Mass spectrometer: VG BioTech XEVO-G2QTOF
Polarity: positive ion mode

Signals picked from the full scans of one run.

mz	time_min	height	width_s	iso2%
593.276	11.19	3.7e4	5	8
271.275	11.19	2.6e3	5	-
384.348	11.29	6.6e2	6	-
338.342	11.30	2.3e3	4	-
422.301	11.30	8.5e2	6	-
339.340	11.30	6.1e2	8	-
143.125	11.30	5.8e2	16	-
101.071	11.32	2.0e3	110	-
224.164	11.33	2.5e3	43	-
188.957	11.33	2.5e3	114	-
607.292	11.40	8.5e4	5	10
606.285	11.40	2.7e3	5	-
651.282	11.40	8.0e2	5	-
645.248	11.42	4.8e3	5	16
655.274	11.42	1.2e3	4	-
1214.548	11.42	6.8e2	3	-
202.180	11.43	5.8e2	54	-
281.294	11.50	2.0e3	7	-
391.284	11.51	2.6e3	6	-
149.023	11.51	6.1e2	7	-
429.239	11.53	2.2e3	8	-
853.561	11.56	8.4e2	7	-
765.514	11.56	7.3e2	8	-
897.593	11.56	7.1e2	11	-
809.538	11.57	9.4e2	9	22
677.462	11.58	1.1e3	7	14
589.412	11.59	1.2e3	5	-
633.430	11.59	8.2e2	7	-
721.475	11.59	7.8e2	9	-
785.464	11.59	7.8e2	6	-
545.383	11.59	7.2e2	6	-
147.931	11.62	1.9e3	111	-
85.076	11.63	1.3e3	52	-
457.275	11.77	5.9e2	5	-
813.493	11.85	3.4e3	6	17
245.115	11.85	7.4e2	71	-
787.446	11.86	7.0e2	6	-
338.341	11.91	2.6e3	5	-
224.162	12.04	1.3e3	8	-
465.333	12.12	1.4e3	7	13
465.337	12.13	1.3e3	8	15
427.375	12.13	7.5e2	6	-
557.096	12.48	9.8e2	10	-
144.982	12.59	1.4e3	6	-
85.077	12.59	1.0e3	16	-
202.180	12.59	6.4e2	22	-
153.138	12.59	6.3e2	9	-
146.980	12.59	6.3e2	12	-
240.161	12.61	6.2e2	14	-
102.128	12.63	1.3e3	9	-
104.107	12.64	8.9e2	9	-
128.107	12.68	2.8e3	9	-
184.985	12.77	3.5e4	5	-
142.122	12.77	7.4e3	10	-
140.995	12.77	7.1e3	5	-
251.138	12.77	4.8e3	3	-
176.092	12.77	2.2e3	3	-
111.020	12.79	3.1e4	5	-
112.018	12.79	1.3e4	5	-
186.981	12.79	1.3e4	5	-
90.506	12.79	5.1e3	5	-
111.521	12.79	3.6e3	6	-
223.989	12.79	3.6e3	6	-
113.017	12.79	2.2e3	5	-
112.518	12.79	2.1e3	6	-
91.503	12.79	1.9e3	5	-
141.958	12.79	1.1e3	5	-
148.061	12.79	9.4e2	4	-
163.038	12.79	8.7e2	6	-
182.985	12.81	1.1e3	12	-
195.994	12.81	9.1e2	7	-
201.975	12.81	6.4e2	4	-
126.971	12.87	8.4e2	7	-
167.998	12.87	6.6e2	6	-
172.956	12.89	6.6e2	1	-
174.956	12.90	6.7e2	2	-
254.916	12.92	5.9e2	6	-
165.983	12.93	6.3e2	9	-
282.910	12.93	1.0e3	5	-
241.882	12.94	1.3e3	6	-
154.990	12.97	1.5e3	13	-
110.020	13.00	3.8e3	12	-
89.506	13.02	1.4e3	12	-
182.985	13.04	2.9e3	24	-
113.963	13.04	1.4e3	20	-
169.976	13.04	6.9e2	9	-
202.952	13.05	6.2e2	13	-
171.993	13.06	8.2e2	19	-
158.961	13.17	5.1e3	39	-
130.966	13.17	2.2e3	35	-
186.956	13.32	1.4e3	35	-
128.950	13.33	9.0e2	40	-
159.968	13.65	7.4e2	31	-
118.942	13.91	1.3e3	37	-
182.985	14.17	6.5e2	23	-
128.952	14.30	6.1e2	6	-
163.940	14.36	6.3e2	13	-
128.950	14.70	7.9e2	28	-
